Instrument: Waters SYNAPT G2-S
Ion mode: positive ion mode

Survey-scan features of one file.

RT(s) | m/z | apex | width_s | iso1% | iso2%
996 | 332.057 | 1.3e3 | 65 | - | -
997 | 538.155 | 1.9e3 | 100 | - | -
997 | 230.245 | 1.4e3 | 124 | - | -
997 | 418.237 | 1.1e3 | 62 | - | -
998 | 350.106 | 8.9e3 | 198 | - | -
1002 | 551.625 | 2.0e3 | 14 | - | -
1005 | 614.171 | 1.5e3 | 52 | - | -
1008 | 666.576 | 1.4e3 | 29 | - | -
1008 | 280.114 | 1.1e3 | 95 | - | -
1011 | 241.269 | 1.2e3 | 145 | - | -
1019 | 611.175 | 9.0e3 | 245 | - | -
1021 | 376.095 | 1.5e3 | 49 | - | -
1021 | 446.128 | 1.4e3 | 115 | - | -
1022 | 473.127 | 2.0e3 | 150 | - | -
1022 | 326.373 | 1.4e3 | 162 | - | -
1024 | 346.067 | 2.6e3 | 91 | - | -
1025 | 282.089 | 2.9e3 | 176 | - | -
1025 | 208.167 | 2.6e3 | 239 | - | -
1028 | 403.095 | 2.4e3 | 138 | - | -
1028 | 423.158 | 2.0e3 | 110 | - | -
1028 | 351.109 | 1.8e3 | 177 | - | -
1032 | 361.066 | 1.3e3 | 81 | - | -
1037 | 285.330 | 1.3e3 | 177 | - | -
1043 | 130.157 | 1.3e3 | 80 | - | -
1046 | 303.062 | 1.6e3 | 68 | - | -
1048 | 614.171 | 1.3e3 | 35 | - | -
1053 | 800.237 | 2.3e3 | 62 | - | -
1059 | 801.235 | 1.9e3 | 62 | - | -
1062 | 631.104 | 1.2e3 | 38 | - | -
1071 | 112.894 | 1.6e3 | 125 | - | -
1075 | 613.173 | 2.2e3 | 33 | - | -
1086 | 705.121 | 2.5e3 | 69 | - | -
1087 | 269.018 | 1.5e3 | 77 | - | -
1088 | 707.119 | 1.5e3 | 52 | - | -
1089 | 176.873 | 3.4e3 | 55 | - | -
1090 | 781.138 | 1.4e3 | 31 | - | -
1093 | 780.139 | 1.7e3 | 55 | - | -
1096 | 164.969 | 1.6e3 | 52 | - | -
1097 | 706.122 | 1.7e3 | 58 | - | -
1097 | 781.139 | 1.5e3 | 29 | 52 | 36
1101 | 284.991 | 1.5e3 | 60 | - | -
1102 | 779.139 | 2.2e3 | 55 | - | -
1110 | 801.240 | 1.2e3 | 11 | - | -
1123 | 780.141 | 1.4e3 | 13 | - | -
1142 | 836.220 | 1.3e3 | 7 | - | -
1149 | 346.067 | 1.7e3 | 174 | - | -
1176 | 275.101 | 1.3e3 | 75 | - | -
1191 | 303.062 | 1.3e3 | 63 | - | -
1213 | 705.121 | 1.4e3 | 49 | - | -
1216 | 289.067 | 2.0e3 | 161 | - | -
1230 | 779.134 | 1.3e3 | 10 | - | -
1238 | 303.062 | 1.2e3 | 116 | - | -
1241 | 403.098 | 1.2e3 | 6 | - | -
1246 | 551.623 | 1.4e3 | 46 | - | -
1255 | 388.390 | 1.5e3 | 8 | - | -
1277 | 801.236 | 1.2e3 | 58 | - | -
1296 | 403.095 | 1.2e3 | 55 | - | -
1406 | 762.211 | 1.6e3 | 10 | - | -
1442 | 423.192 | 1.6e3 | 80 | - | -
1445 | 801.234 | 1.2e3 | 58 | - | -
